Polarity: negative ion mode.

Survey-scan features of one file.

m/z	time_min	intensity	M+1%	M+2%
234.863	8.45	1.5e1	-	-
422.776	8.45	1.1e1	-	-
406.696	8.45	1.0e1	-	-
308.777	8.47	3.8e1	-	-
244.853	8.47	2.7e1	-	-
234.868	8.47	2.0e1	-	-
180.938	8.47	1.0e1	-	-
357.707	8.49	1.4e1	-	-
145.893	8.50	2.6e1	-	-
148.894	8.50	1.7e1	-	-
484.673	8.50	1.3e1	-	-
640.626	8.50	1.2e1	-	-
190.880	8.52	2.1e1	-	-
204.882	8.52	1.8e1	-	-
639.589	8.52	1.1e1	-	-
186.882	8.52	1.1e1	-	-
220.820	8.54	2.9e1	-	-
492.717	8.54	2.2e1	-	-
257.820	8.54	1.9e1	-	-
324.744	8.54	1.5e1	-	-
202.891	8.55	2.8e1	-	-
190.885	8.55	2.7e1	-	-
300.787	8.57	3.3e1	-	-
307.769	8.59	3.3e1	-	-
270.856	8.59	3.0e1	-	-
446.683	8.59	1.7e1	-	-
534.684	8.59	1.4e1	-	-
368.728	8.59	1.2e1	-	-
364.711	8.60	2.6e1	-	-
342.851	8.60	1.8e1	-	-
189.881	8.60	1.2e1	-	-
363.712	8.62	2.0e1	-	-
318.749	8.62	1.6e1	-	-
160.931	8.62	8.7e0	-	-
244.847	8.64	2.3e1	-	-
365.710	8.66	1.4e1	-	-
259.811	8.66	1.4e1	-	-
429.788	8.67	2.9e1	-	-
301.777	8.67	2.8e1	-	-
346.825	8.67	1.8e1	-	-
216.819	8.67	1.4e1	-	-
651.626	8.67	1.3e1	-	-
677.579	8.67	7.1e0	-	-
248.931	8.69	2.0e1	-	-
360.721	8.69	2.0e1	-	-
299.780	8.69	1.7e1	-	-
192.881	8.69	1.2e1	-	-
240.860	8.71	3.1e1	-	-
100.930	8.71	2.2e1	-	-
163.885	8.72	2.2e1	-	-
102.964	8.72	1.6e1	-	-
344.854	8.74	2.3e1	-	-
506.623	8.74	1.2e1	-	-
238.859	8.76	2.5e1	-	-
190.883	8.76	2.5e1	-	-
535.685	8.76	1.3e1	-	-
401.798	8.77	2.6e1	-	-
188.883	8.77	1.7e1	-	-
412.738	8.77	1.2e1	-	-
202.886	8.81	3.4e1	-	-
418.775	8.81	2.2e1	-	-
145.891	8.81	2.1e1	-	-
322.742	8.81	1.9e1	-	-
246.928	8.81	1.4e1	-	-
383.790	8.81	1.1e1	-	-
143.894	8.83	3.5e1	-	-
310.774	8.83	2.2e1	-	-
258.821	8.83	1.9e1	-	-
811.371	8.83	1.6e1	-	-
101.967	8.83	1.6e1	-	-
229.815	8.83	1.0e1	-	-
1027.305	8.83	8.1e0	-	-
299.782	8.84	2.1e1	-	-
104.926	8.84	1.3e1	-	-
158.932	8.84	9.1e0	-	-
308.773	8.86	3.6e1	-	-
222.819	8.86	2.0e1	-	-
340.850	8.88	2.6e1	-	-
102.935	8.88	2.6e1	-	-
244.809	8.88	1.4e1	-	-
488.769	8.88	1.4e1	-	-
316.857	8.88	1.0e1	-	-
658.621	8.88	9.1e0	-	-
457.786	8.91	1.7e1	-	-
182.931	8.91	1.4e1	-	-
412.749	8.91	9.6e0	-	-
646.621	8.91	9.6e0	-	-
467.650	8.91	8.2e0	-	-
260.814	8.93	2.0e1	-	-
320.753	8.94	2.2e1	-	-
401.797	8.94	2.1e1	-	-
531.702	8.94	1.8e1	-	-
867.270	8.94	1.6e1	-	-
201.885	8.94	1.2e1	-	-
811.387	8.96	2.2e1	-	-
490.761	8.96	2.0e1	-	-
174.858	8.98	2.7e1	-	-
192.881	8.98	1.3e1	-	-
187.882	8.98	1.3e1	-	-
115.917	9.00	3.2e1	-	-
